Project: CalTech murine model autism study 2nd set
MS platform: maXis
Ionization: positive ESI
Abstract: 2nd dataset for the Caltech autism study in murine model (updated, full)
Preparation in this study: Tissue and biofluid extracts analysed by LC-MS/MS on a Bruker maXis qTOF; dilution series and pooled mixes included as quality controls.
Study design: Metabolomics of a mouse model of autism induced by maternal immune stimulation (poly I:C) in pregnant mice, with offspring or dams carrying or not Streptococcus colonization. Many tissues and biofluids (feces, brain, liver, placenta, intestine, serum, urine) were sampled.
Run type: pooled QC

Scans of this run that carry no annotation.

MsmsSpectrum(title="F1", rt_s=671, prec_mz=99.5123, mass_to_charge=np.array([88.006, 96.991, 97.010]), abundance=np.array([10, 15, 100]))

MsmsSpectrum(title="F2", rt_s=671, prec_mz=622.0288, mass_to_charge=np.array([87.043, 145.094, 175.128, 208.966, 245.939, 287.940, 289.945, 393.980, 477.990, 539.998, 603.170, 619.367, 619.454, 622.029]), abundance=np.array([24, 6, 7, 5, 8, 7, 6, 8, 6, 9, 5, 12, 5, 100]))

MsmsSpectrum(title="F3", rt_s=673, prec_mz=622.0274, mass_to_charge=np.array([87.043, 115.967, 184.071, 190.125, 226.004, 304.749, 331.950, 473.969, 475.978, 488.970, 540.008, 619.373, 620.351, 622.029]), abundance=np.array([7, 4, 6, 5, 4, 4, 4, 4, 4, 4, 4, 20, 4, 100]))

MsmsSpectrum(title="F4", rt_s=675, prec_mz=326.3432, mass_to_charge=np.array([95.010, 115.969, 134.115, 210.886, 228.904, 240.874, 261.893, 264.276, 279.911, 281.905, 284.907, 297.253, 305.913, 326.343]), abundance=np.array([8, 12, 10, 18, 14, 12, 23, 13, 14, 15, 12, 9, 12, 100]))

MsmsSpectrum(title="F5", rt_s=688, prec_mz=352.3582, mass_to_charge=np.array([100.074, 133.974, 184.069, 189.007, 226.958, 248.881, 265.271, 310.241, 310.351, 312.327, 322.761, 324.913, 352.357]), abundance=np.array([9, 5, 13, 5, 3, 3, 5, 5, 5, 8, 6, 3, 100]))

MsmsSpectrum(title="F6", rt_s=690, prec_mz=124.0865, mass_to_charge=np.array([83.061, 124.087]), abundance=np.array([6, 100]))

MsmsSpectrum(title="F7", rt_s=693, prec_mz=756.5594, mass_to_charge=np.array([125.001, 180.044, 184.074, 185.080, 364.268, 392.293, 571.470, 576.498, 577.526, 612.548, 728.530, 738.538, 754.553, 756.560]), abundance=np.array([3, 1, 31, 4, 2, 1, 2, 1, 2, 2, 2, 1, 8, 100]))

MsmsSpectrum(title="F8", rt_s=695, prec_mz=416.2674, mass_to_charge=np.array([85.029, 97.027, 199.021, 395.755, 396.255, 396.752, 397.250, 404.758, 405.260, 405.732, 405.757, 406.258, 406.752, 416.262]), abundance=np.array([14, 10, 9, 75, 42, 20, 12, 100, 36, 11, 21, 10, 11, 23]))

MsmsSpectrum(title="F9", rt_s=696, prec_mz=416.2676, mass_to_charge=np.array([85.027, 97.026, 145.049, 252.269, 394.247, 395.753, 396.258, 396.755, 397.250, 404.757, 405.260, 405.758, 406.268, 406.770]), abundance=np.array([10, 24, 16, 11, 10, 96, 35, 39, 12, 100, 37, 51, 14, 13]))

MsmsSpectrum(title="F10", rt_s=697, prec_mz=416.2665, mass_to_charge=np.array([153.023, 205.023, 223.033, 394.773, 395.755, 396.256, 396.756, 397.743, 402.185, 404.758, 405.261, 405.756, 406.259, 406.753]), abundance=np.array([11, 12, 11, 14, 86, 51, 60, 12, 11, 100, 23, 32, 15, 11]))

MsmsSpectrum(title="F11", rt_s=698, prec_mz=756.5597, mass_to_charge=np.array([146.983, 184.075, 185.073, 549.482, 550.486, 571.430, 571.468, 572.465, 576.509, 695.465, 696.472, 745.491, 754.534, 756.556]), abundance=np.array([6, 46, 3, 2, 1, 1, 5, 2, 1, 4, 2, 2, 24, 100]))

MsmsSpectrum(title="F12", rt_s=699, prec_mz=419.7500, mass_to_charge=np.array([79.055, 86.096, 142.980, 153.991, 174.989, 184.076, 185.074, 213.161, 233.037, 361.170, 397.256, 397.713, 405.757, 419.748]), abundance=np.array([28, 62, 24, 23, 28, 28, 25, 23, 23, 100, 24, 27, 62, 46]))

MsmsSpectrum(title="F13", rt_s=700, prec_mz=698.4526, mass_to_charge=np.array([86.098, 87.044, 124.998, 145.085, 184.074, 185.076, 345.233, 675.959, 694.989, 695.974, 696.473, 696.519, 698.451]), abundance=np.array([3, 12, 7, 2, 100, 5, 2, 2, 2, 8, 9, 2, 69]))

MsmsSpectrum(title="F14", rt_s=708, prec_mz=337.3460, mass_to_charge=np.array([83.087, 90.976, 95.084, 97.098, 109.100, 113.127, 117.962, 140.116, 184.078, 268.306, 298.313, 307.902, 335.197, 337.347]), abundance=np.array([6, 8, 15, 5, 9, 10, 7, 5, 9, 8, 6, 6, 8, 100]))

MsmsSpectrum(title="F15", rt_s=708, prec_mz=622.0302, mass_to_charge=np.array([119.089, 161.964, 184.069, 199.931, 287.947, 454.319, 477.988, 523.967, 573.353, 618.425, 619.374, 619.449, 620.376, 622.028]), abundance=np.array([6, 6, 6, 5, 6, 6, 7, 5, 12, 8, 24, 8, 9, 100]))

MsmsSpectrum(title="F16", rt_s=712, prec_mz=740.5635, mass_to_charge=np.array([184.070, 185.081, 186.077, 187.085, 398.224, 695.462, 722.554, 732.547, 736.552, 737.495, 737.577, 738.514, 738.580, 740.564]), abundance=np.array([10, 2, 1, 2, 2, 1, 1, 2, 2, 3, 2, 2, 2, 100]))

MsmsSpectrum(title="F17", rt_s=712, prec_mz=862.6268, mass_to_charge=np.array([184.073, 252.272, 264.269, 265.271, 502.506, 520.505, 521.508, 538.515, 539.511, 767.505, 844.615, 845.631, 859.608, 862.634]), abundance=np.array([41, 22, 100, 22, 12, 48, 25, 11, 11, 10, 42, 12, 13, 20]))

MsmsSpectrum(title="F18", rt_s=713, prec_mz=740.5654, mass_to_charge=np.array([184.074, 186.078, 276.787, 560.502, 597.491, 602.525, 603.541, 733.552, 736.463, 736.578, 737.476, 737.586, 738.526, 740.567]), abundance=np.array([12, 2, 1, 1, 1, 2, 2, 2, 2, 2, 2, 4, 3, 100]))

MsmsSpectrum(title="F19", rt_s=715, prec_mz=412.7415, mass_to_charge=np.array([135.121, 155.000, 163.017, 167.035, 176.982, 235.067, 254.246, 271.992, 281.117, 329.163, 330.000, 357.357, 361.172, 410.469]), abundance=np.array([13, 11, 21, 17, 12, 12, 15, 15, 12, 24, 12, 13, 12, 100]))

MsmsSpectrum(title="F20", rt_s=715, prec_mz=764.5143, mass_to_charge=np.array([184.074, 185.076, 186.077, 330.283, 341.304, 621.488, 622.490, 623.498, 627.536, 628.538, 760.583, 761.590, 762.510, 762.585]), abundance=np.array([56, 13, 6, 6, 22, 69, 33, 6, 100, 20, 12, 15, 36, 7]))

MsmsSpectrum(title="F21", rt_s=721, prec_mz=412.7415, mass_to_charge=np.array([140.983, 148.995, 193.022, 207.026, 210.918, 244.269, 260.003, 265.052, 329.162, 367.198, 399.730, 410.470, 411.058, 411.218]), abundance=np.array([8, 8, 9, 9, 8, 8, 10, 8, 23, 12, 8, 100, 8, 10]))

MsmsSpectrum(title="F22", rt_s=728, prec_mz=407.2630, mass_to_charge=np.array([97.030, 184.078, 187.005, 189.004, 264.268, 382.233, 386.746, 387.252, 387.740, 388.254, 395.747, 396.248, 396.752, 407.261]), abundance=np.array([21, 41, 24, 23, 30, 22, 75, 64, 20, 23, 100, 20, 39, 31]))

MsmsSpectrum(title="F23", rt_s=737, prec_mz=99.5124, mass_to_charge=np.array([97.009, 99.513]), abundance=np.array([46, 100]))

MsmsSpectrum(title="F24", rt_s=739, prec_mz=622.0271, mass_to_charge=np.array([156.993, 274.931, 288.932, 289.959, 317.208, 333.946, 413.982, 558.004, 573.369, 597.956, 610.848, 619.368, 620.363, 622.033]), abundance=np.array([5, 6, 5, 5, 5, 5, 6, 6, 6, 6, 5, 26, 7, 100]))

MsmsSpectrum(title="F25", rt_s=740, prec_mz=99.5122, mass_to_charge=np.array([88.006, 88.911, 96.945, 97.010]), abundance=np.array([33, 11, 5, 100]))

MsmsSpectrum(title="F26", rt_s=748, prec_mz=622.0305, mass_to_charge=np.array([108.083, 117.092, 182.076, 208.132, 287.948, 305.951, 351.963, 430.301, 540.026, 573.350, 619.375, 620.307, 620.372, 622.029]), abundance=np.array([8, 8, 9, 7, 12, 7, 12, 8, 9, 14, 33, 8, 20, 100]))

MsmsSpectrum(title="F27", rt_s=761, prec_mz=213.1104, mass_to_charge=np.array([106.065, 130.085, 167.030, 170.189, 213.110]), abundance=np.array([8, 21, 12, 26, 100]))

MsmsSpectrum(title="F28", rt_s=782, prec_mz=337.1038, mass_to_charge=np.array([80.950, 95.083, 98.022, 125.002, 135.111, 151.054, 203.030, 251.911, 293.983, 313.885, 324.252, 326.922, 335.213, 337.105]), abundance=np.array([10, 25, 11, 11, 9, 13, 28, 8, 8, 5, 12, 6, 26, 100]))

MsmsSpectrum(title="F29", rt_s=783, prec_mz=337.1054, mass_to_charge=np.array([117.957, 119.950, 162.909, 168.043, 261.201, 291.254, 296.335, 299.129, 311.983, 319.253, 335.144, 335.177, 335.211, 337.105]), abundance=np.array([11, 11, 8, 10, 17, 9, 9, 16, 10, 11, 10, 11, 36, 100]))

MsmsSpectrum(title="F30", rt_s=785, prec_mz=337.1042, mass_to_charge=np.array([126.088, 135.116, 156.120, 184.210, 191.081, 195.105, 218.894, 278.251, 289.289, 319.238, 319.286, 325.376, 335.196, 337.102]), abundance=np.array([7, 7, 7, 8, 10, 11, 7, 10, 7, 7, 10, 9, 14, 100]))

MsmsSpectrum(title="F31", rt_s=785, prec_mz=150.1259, mass_to_charge=np.array([91.055, 94.891, 123.976, 132.097, 133.927, 135.100, 150.128]), abundance=np.array([7, 8, 5, 5, 7, 6, 100]))

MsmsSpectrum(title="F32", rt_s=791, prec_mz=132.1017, mass_to_charge=np.array([86.095, 88.005, 98.009, 100.018, 106.019, 109.020, 110.017, 111.022, 114.958, 115.960, 119.017, 120.028, 121.968, 132.104]), abundance=np.array([60, 12, 26, 11, 13, 30, 18, 59, 11, 27, 12, 35, 30, 100]))

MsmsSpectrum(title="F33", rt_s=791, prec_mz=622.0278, mass_to_charge=np.array([241.105, 245.940, 349.963, 393.959, 539.997, 558.024, 573.349, 578.386, 618.918, 619.375, 619.445, 620.333, 620.373, 622.027]), abundance=np.array([9, 13, 12, 9, 8, 10, 8, 8, 9, 35, 15, 9, 23, 100]))

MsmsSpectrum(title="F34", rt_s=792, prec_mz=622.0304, mass_to_charge=np.array([99.081, 175.133, 204.970, 247.852, 267.163, 287.964, 289.937, 573.370, 618.396, 618.930, 619.368, 619.437, 620.382, 622.033]), abundance=np.array([9, 7, 8, 8, 8, 7, 13, 11, 7, 7, 77, 10, 30, 100]))

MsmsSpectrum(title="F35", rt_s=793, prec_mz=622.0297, mass_to_charge=np.array([175.128, 289.946, 329.962, 367.285, 393.969, 447.288, 477.992, 540.003, 558.005, 573.368, 619.366, 619.428, 620.368, 622.026]), abundance=np.array([9, 8, 7, 7, 7, 6, 8, 8, 7, 6, 74, 15, 28, 100]))

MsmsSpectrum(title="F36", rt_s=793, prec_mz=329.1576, mass_to_charge=np.array([172.976, 233.916, 236.900, 240.878, 244.881, 245.881, 246.829, 253.905, 263.890, 268.961, 281.900, 284.243, 310.307, 329.157]), abundance=np.array([12, 15, 17, 10, 11, 11, 12, 17, 23, 14, 20, 11, 10, 100]))

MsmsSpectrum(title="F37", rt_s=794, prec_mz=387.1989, mass_to_charge=np.array([167.033, 184.893, 269.244, 322.199, 341.964, 343.284, 343.822, 348.945, 385.056, 385.135, 385.203, 385.254, 385.299, 387.199]), abundance=np.array([10, 16, 7, 6, 7, 10, 14, 6, 8, 7, 6, 63, 19, 100]))

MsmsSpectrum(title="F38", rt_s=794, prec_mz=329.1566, mass_to_charge=np.array([90.971, 230.876, 235.132, 240.881, 263.889, 265.879, 281.907, 283.894, 286.312, 286.905, 295.221, 323.979, 327.222, 329.158]), abundance=np.array([7, 9, 7, 9, 6, 9, 13, 6, 6, 8, 6, 7, 7, 100]))

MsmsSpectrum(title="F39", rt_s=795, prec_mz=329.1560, mass_to_charge=np.array([158.962, 217.889, 235.896, 240.871, 263.894, 281.899, 282.905, 283.132, 283.894, 284.815, 286.902, 295.698, 327.002, 329.155]), abundance=np.array([25, 19, 25, 23, 38, 42, 18, 22, 19, 20, 17, 24, 16, 100]))

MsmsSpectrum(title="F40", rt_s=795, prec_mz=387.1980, mass_to_charge=np.array([82.943, 137.131, 147.067, 188.067, 204.987, 307.923, 330.653, 331.021, 341.196, 385.162, 385.259, 385.301, 385.341, 387.201]), abundance=np.array([6, 4, 4, 6, 6, 5, 6, 7, 7, 4, 34, 10, 6, 100]))

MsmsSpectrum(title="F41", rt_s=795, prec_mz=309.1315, mass_to_charge=np.array([80.949, 82.953, 93.073, 131.000, 203.180, 223.803, 238.939, 264.227, 279.033, 288.847, 293.221, 306.829, 307.218, 309.133]), abundance=np.array([7, 14, 8, 9, 6, 14, 6, 7, 9, 7, 8, 11, 6, 100]))

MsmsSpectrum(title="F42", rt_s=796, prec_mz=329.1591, mass_to_charge=np.array([90.977, 162.906, 220.137, 230.895, 234.909, 261.901, 263.891, 264.889, 265.896, 280.911, 282.911, 286.893, 304.815, 329.157]), abundance=np.array([15, 15, 14, 13, 19, 12, 33, 13, 12, 15, 12, 12, 12, 100]))

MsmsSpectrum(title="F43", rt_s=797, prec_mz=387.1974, mass_to_charge=np.array([80.948, 122.104, 133.974, 200.078, 221.235, 238.154, 309.044, 341.194, 343.989, 346.974, 368.066, 384.782, 385.256, 387.200]), abundance=np.array([11, 8, 9, 8, 8, 8, 11, 9, 8, 9, 8, 14, 89, 100]))

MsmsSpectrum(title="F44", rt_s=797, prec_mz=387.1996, mass_to_charge=np.array([83.086, 85.100, 179.980, 225.108, 230.051, 335.262, 339.320, 342.286, 344.100, 346.031, 385.253, 385.283, 385.352, 387.198]), abundance=np.array([18, 7, 9, 7, 7, 7, 9, 8, 10, 9, 54, 59, 10, 100]))

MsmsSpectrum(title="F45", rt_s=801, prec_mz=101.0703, mass_to_charge=np.array([88.999, 98.009, 101.072]), abundance=np.array([12, 35, 100]))

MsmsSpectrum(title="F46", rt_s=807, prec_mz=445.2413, mass_to_charge=np.array([135.905, 197.052, 210.114, 226.969, 261.121, 272.969, 283.102, 299.172, 317.137, 331.195, 332.999, 399.191, 443.335, 445.241]), abundance=np.array([5, 5, 7, 5, 6, 7, 8, 6, 6, 6, 7, 5, 23, 100]))

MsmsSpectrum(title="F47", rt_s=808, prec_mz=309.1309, mass_to_charge=np.array([130.154, 140.901, 181.925, 184.933, 192.148, 203.125, 209.113, 242.843, 249.233, 256.087, 309.130]), abundance=np.array([10, 7, 6, 7, 13, 6, 6, 4, 10, 9, 100]))

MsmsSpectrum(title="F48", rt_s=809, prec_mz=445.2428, mass_to_charge=np.array([140.041, 173.027, 229.094, 242.846, 275.082, 317.126, 352.789, 361.695, 391.817, 399.174, 399.233, 443.178, 443.333, 445.241]), abundance=np.array([7, 8, 7, 8, 9, 7, 8, 9, 9, 8, 21, 8, 37, 100]))

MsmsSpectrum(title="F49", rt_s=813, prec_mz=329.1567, mass_to_charge=np.array([162.901, 178.055, 230.895, 235.906, 247.877, 253.912, 263.892, 264.892, 280.889, 281.899, 283.157, 284.152, 285.917, 329.155]), abundance=np.array([15, 8, 11, 16, 9, 11, 48, 22, 10, 16, 10, 10, 9, 100]))

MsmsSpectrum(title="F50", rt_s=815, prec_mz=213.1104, mass_to_charge=np.array([130.084, 143.069, 151.941, 153.095, 213.111]), abundance=np.array([45, 9, 6, 5, 100]))

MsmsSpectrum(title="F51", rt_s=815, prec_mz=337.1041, mass_to_charge=np.array([93.035, 116.985, 192.033, 233.114, 242.068, 278.149, 290.104, 296.335, 306.710, 311.086, 317.133, 335.216, 335.297, 337.101]), abundance=np.array([9, 6, 19, 6, 6, 11, 7, 7, 14, 11, 6, 37, 8, 100]))

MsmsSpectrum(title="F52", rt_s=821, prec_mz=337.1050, mass_to_charge=np.array([135.005, 135.115, 140.002, 164.144, 193.125, 207.210, 211.096, 264.269, 270.983, 309.219, 334.408, 335.164, 335.189, 337.106]), abundance=np.array([9, 9, 13, 12, 11, 15, 11, 22, 9, 9, 10, 10, 10, 100]))

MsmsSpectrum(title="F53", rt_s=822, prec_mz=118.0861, mass_to_charge=np.array([76.934, 118.086]), abundance=np.array([5, 100]))

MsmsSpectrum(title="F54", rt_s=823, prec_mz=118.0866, mass_to_charge=np.array([92.949, 118.087]), abundance=np.array([10, 100]))

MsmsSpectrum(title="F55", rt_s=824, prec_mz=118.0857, mass_to_charge=np.array([94.946, 118.085]), abundance=np.array([6, 100]))

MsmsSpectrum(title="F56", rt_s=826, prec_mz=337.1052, mass_to_charge=np.array([80.945, 170.963, 191.177, 197.245, 225.044, 233.005, 235.111, 237.234, 253.210, 277.200, 292.026, 321.304, 335.137, 337.105]), abundance=np.array([7, 8, 6, 13, 7, 11, 7, 13, 7, 9, 8, 6, 7, 100]))

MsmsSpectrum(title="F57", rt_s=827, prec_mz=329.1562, mass_to_charge=np.array([90.975, 158.964, 162.902, 218.928, 230.890, 235.896, 237.890, 253.909, 263.886, 281.896, 283.163, 285.918, 308.982, 329.157]), abundance=np.array([15, 16, 9, 10, 10, 8, 9, 9, 16, 20, 12, 9, 8, 100]))

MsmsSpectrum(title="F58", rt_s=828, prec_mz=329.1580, mass_to_charge=np.array([90.976, 135.003, 158.966, 162.909, 222.985, 253.907, 263.891, 281.901, 283.143, 288.901, 310.299, 324.009, 327.305, 329.158]), abundance=np.array([11, 12, 30, 18, 11, 11, 16, 12, 16, 14, 11, 14, 11, 100]))

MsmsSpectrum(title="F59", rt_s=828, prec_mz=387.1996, mass_to_charge=np.array([125.016, 147.067, 229.050, 261.888, 316.841, 316.972, 335.825, 341.189, 341.221, 385.097, 385.183, 385.253, 385.292, 387.201]), abundance=np.array([5, 4, 4, 4, 4, 5, 5, 4, 4, 5, 5, 51, 22, 100]))

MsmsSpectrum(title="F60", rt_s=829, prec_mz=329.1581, mass_to_charge=np.array([90.975, 135.004, 158.964, 159.123, 176.031, 193.875, 233.900, 262.090, 263.891, 281.904, 283.159, 313.171, 325.959, 329.160]), abundance=np.array([18, 18, 9, 12, 8, 10, 8, 10, 21, 14, 10, 10, 8, 100]))

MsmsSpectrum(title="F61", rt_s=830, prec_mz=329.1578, mass_to_charge=np.array([90.975, 208.917, 230.889, 235.893, 244.848, 245.889, 246.891, 253.904, 262.894, 263.894, 275.918, 281.897, 305.969, 329.157]), abundance=np.array([12, 9, 10, 10, 7, 7, 10, 11, 13, 17, 7, 20, 11, 100]))

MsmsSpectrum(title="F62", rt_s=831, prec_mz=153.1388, mass_to_charge=np.array([87.084, 110.073, 142.829, 153.141]), abundance=np.array([8, 7, 13, 100]))

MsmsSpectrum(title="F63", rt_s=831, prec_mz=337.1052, mass_to_charge=np.array([80.950, 115.967, 167.912, 194.084, 229.022, 250.190, 268.129, 272.974, 276.941, 335.212, 337.102]), abundance=np.array([8, 6, 5, 9, 6, 6, 5, 6, 14, 12, 100]))

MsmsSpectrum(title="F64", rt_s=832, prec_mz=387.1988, mass_to_charge=np.array([82.948, 139.095, 140.987, 190.901, 190.955, 228.942, 280.911, 339.311, 341.197, 342.190, 362.997, 363.188, 385.262, 387.198]), abundance=np.array([7, 5, 5, 5, 5, 4, 5, 4, 12, 8, 4, 4, 41, 100]))

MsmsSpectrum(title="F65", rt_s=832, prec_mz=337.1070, mass_to_charge=np.array([111.114, 135.003, 137.137, 159.033, 170.968, 184.897, 241.117, 267.154, 268.038, 279.266, 296.327, 302.119, 318.134, 337.104]), abundance=np.array([8, 17, 6, 10, 8, 7, 8, 8, 11, 7, 6, 14, 7, 100]))

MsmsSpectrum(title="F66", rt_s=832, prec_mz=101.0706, mass_to_charge=np.array([98.006, 101.070]), abundance=np.array([6, 100]))

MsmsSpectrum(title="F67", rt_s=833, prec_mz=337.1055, mass_to_charge=np.array([135.000, 158.963, 184.895, 208.005, 209.002, 238.081, 260.982, 266.970, 267.168, 298.961, 298.988, 335.161, 335.221, 337.102]), abundance=np.array([6, 5, 8, 6, 7, 5, 6, 6, 5, 5, 4, 8, 6, 100]))

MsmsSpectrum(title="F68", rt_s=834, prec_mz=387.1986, mass_to_charge=np.array([123.042, 160.033, 174.948, 216.923, 261.239, 317.177, 331.299, 341.194, 342.781, 385.110, 385.161, 385.242, 385.298, 387.195]), abundance=np.array([5, 4, 5, 8, 4, 4, 6, 13, 9, 5, 6, 15, 11, 100]))

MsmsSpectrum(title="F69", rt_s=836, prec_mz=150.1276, mass_to_charge=np.array([80.947, 82.945, 91.052, 110.074, 133.934, 140.975, 150.125]), abundance=np.array([19, 10, 11, 5, 6, 8, 100]))

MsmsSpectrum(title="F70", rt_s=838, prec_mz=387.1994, mass_to_charge=np.array([82.947, 97.065, 136.009, 148.978, 158.044, 168.993, 213.939, 216.925, 218.921, 283.161, 286.922, 341.166, 385.255, 387.200]), abundance=np.array([4, 5, 4, 6, 5, 5, 5, 4, 9, 12, 4, 4, 65, 100]))

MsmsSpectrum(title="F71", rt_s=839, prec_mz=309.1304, mass_to_charge=np.array([80.937, 82.943, 109.099, 132.980, 140.067, 140.954, 157.994, 158.960, 195.109, 266.963, 287.981, 307.149, 307.184, 309.134]), abundance=np.array([8, 5, 6, 7, 6, 8, 6, 6, 6, 5, 6, 5, 5, 100]))

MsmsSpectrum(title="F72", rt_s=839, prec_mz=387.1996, mass_to_charge=np.array([80.948, 135.004, 184.884, 202.996, 216.924, 238.048, 255.916, 261.747, 285.329, 341.053, 341.202, 385.258, 385.301, 387.196]), abundance=np.array([9, 6, 6, 7, 16, 7, 9, 6, 7, 9, 25, 62, 19, 100]))

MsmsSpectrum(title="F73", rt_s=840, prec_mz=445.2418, mass_to_charge=np.array([90.975, 145.067, 203.067, 206.005, 216.921, 260.148, 275.087, 278.834, 283.155, 371.977, 399.242, 424.960, 443.334, 445.244]), abundance=np.array([10, 6, 5, 6, 7, 7, 5, 6, 5, 4, 9, 5, 23, 100]))

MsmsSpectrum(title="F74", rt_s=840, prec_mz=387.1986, mass_to_charge=np.array([80.948, 125.977, 135.001, 169.992, 187.943, 190.905, 218.916, 255.981, 341.203, 341.972, 347.242, 385.197, 385.256, 387.199]), abundance=np.array([9, 5, 9, 4, 5, 5, 5, 5, 8, 5, 6, 6, 45, 100]))

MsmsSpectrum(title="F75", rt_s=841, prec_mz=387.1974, mass_to_charge=np.array([80.948, 90.976, 147.051, 216.930, 238.148, 240.909, 246.985, 270.909, 295.191, 300.070, 341.193, 385.166, 385.258, 387.203]), abundance=np.array([5, 4, 5, 4, 4, 7, 5, 4, 6, 4, 11, 6, 28, 100]))

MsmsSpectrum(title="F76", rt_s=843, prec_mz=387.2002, mass_to_charge=np.array([80.946, 152.108, 158.969, 216.922, 220.867, 220.925, 237.047, 253.876, 265.258, 341.190, 341.971, 346.790, 385.256, 387.201]), abundance=np.array([6, 8, 7, 7, 7, 6, 5, 5, 5, 12, 6, 7, 54, 100]))

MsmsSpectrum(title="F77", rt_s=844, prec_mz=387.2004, mass_to_charge=np.array([80.945, 117.972, 158.021, 163.003, 174.988, 217.075, 317.201, 341.195, 343.038, 349.089, 352.171, 385.258, 385.313, 387.199]), abundance=np.array([29, 8, 8, 8, 8, 7, 8, 16, 7, 8, 9, 63, 8, 100]))

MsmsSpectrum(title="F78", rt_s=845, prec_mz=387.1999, mass_to_charge=np.array([107.968, 108.092, 115.964, 140.033, 173.090, 180.092, 182.918, 318.971, 338.915, 339.216, 341.188, 342.764, 385.257, 387.200]), abundance=np.array([5, 4, 5, 5, 4, 6, 4, 5, 5, 4, 9, 4, 48, 100]))

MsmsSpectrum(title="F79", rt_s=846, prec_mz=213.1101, mass_to_charge=np.array([83.088, 95.085, 97.103, 106.062, 121.015, 123.117, 130.084, 213.110]), abundance=np.array([9, 5, 8, 7, 6, 7, 15, 100]))

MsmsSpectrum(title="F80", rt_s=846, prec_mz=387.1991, mass_to_charge=np.array([90.978, 162.995, 175.035, 188.976, 190.159, 218.922, 226.961, 276.961, 324.265, 341.194, 381.322, 385.181, 385.259, 387.200]), abundance=np.array([8, 5, 5, 7, 4, 7, 4, 5, 6, 14, 4, 7, 49, 100]))

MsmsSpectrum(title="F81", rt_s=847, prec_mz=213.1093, mass_to_charge=np.array([111.113, 130.068, 130.086, 170.192, 195.115, 213.110]), abundance=np.array([4, 8, 31, 13, 6, 100]))

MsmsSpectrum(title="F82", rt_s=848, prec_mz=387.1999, mass_to_charge=np.array([90.974, 184.889, 185.042, 216.921, 271.112, 330.303, 341.183, 349.119, 368.276, 385.176, 385.221, 385.252, 385.300, 387.200]), abundance=np.array([5, 4, 3, 9, 4, 4, 6, 5, 4, 5, 6, 11, 12, 100]))

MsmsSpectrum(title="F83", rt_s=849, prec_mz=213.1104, mass_to_charge=np.array([130.085, 170.192, 213.114]), abundance=np.array([11, 5, 100]))

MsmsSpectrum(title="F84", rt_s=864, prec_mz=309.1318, mass_to_charge=np.array([80.947, 90.978, 98.921, 101.071, 138.909, 140.902, 153.013, 173.983, 175.023, 221.019, 263.884, 268.034, 307.147, 309.132]), abundance=np.array([9, 24, 8, 7, 11, 7, 8, 12, 4, 10, 17, 6, 10, 100]))

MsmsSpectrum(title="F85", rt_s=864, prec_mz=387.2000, mass_to_charge=np.array([82.948, 90.975, 132.987, 153.078, 216.923, 218.921, 269.989, 322.320, 340.043, 341.189, 364.975, 370.265, 385.258, 387.198]), abundance=np.array([6, 10, 6, 4, 4, 9, 6, 4, 7, 9, 7, 4, 44, 100]))

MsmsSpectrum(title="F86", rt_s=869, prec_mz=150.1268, mass_to_charge=np.array([80.948, 97.982, 110.072, 110.084, 123.078, 135.107, 150.128]), abundance=np.array([17, 8, 5, 7, 7, 7, 100]))

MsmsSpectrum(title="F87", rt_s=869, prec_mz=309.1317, mass_to_charge=np.array([82.947, 86.057, 88.045, 90.976, 106.968, 140.910, 240.904, 252.277, 264.901, 270.272, 291.195, 307.146, 307.227, 309.127]), abundance=np.array([19, 11, 9, 14, 8, 8, 7, 9, 13, 8, 8, 8, 8, 100]))

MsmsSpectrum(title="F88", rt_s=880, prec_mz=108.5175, mass_to_charge=np.array([91.934, 97.001, 97.012, 98.015, 106.015, 107.017]), abundance=np.array([74, 68, 97, 65, 82, 100]))

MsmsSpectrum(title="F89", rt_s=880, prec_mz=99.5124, mass_to_charge=np.array([78.999, 83.086, 88.005, 89.000, 91.898, 97.010, 98.007]), abundance=np.array([6, 6, 56, 9, 11, 100, 27]))

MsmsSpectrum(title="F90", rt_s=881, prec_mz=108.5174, mass_to_charge=np.array([86.004, 87.004, 87.102, 88.003, 89.009, 95.011, 96.010, 97.010, 97.992, 98.012, 99.013, 105.013, 105.998, 106.015]), abundance=np.array([14, 100, 15, 10, 8, 17, 75, 28, 16, 67, 10, 13, 14, 50]))

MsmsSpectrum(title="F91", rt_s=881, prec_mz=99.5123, mass_to_charge=np.array([74.937, 87.004, 88.004, 89.002, 92.947, 93.003, 96.008, 97.009, 97.105, 97.120, 98.008]), abundance=np.array([3, 17, 19, 8, 2, 3, 10, 100, 3, 3, 24]))
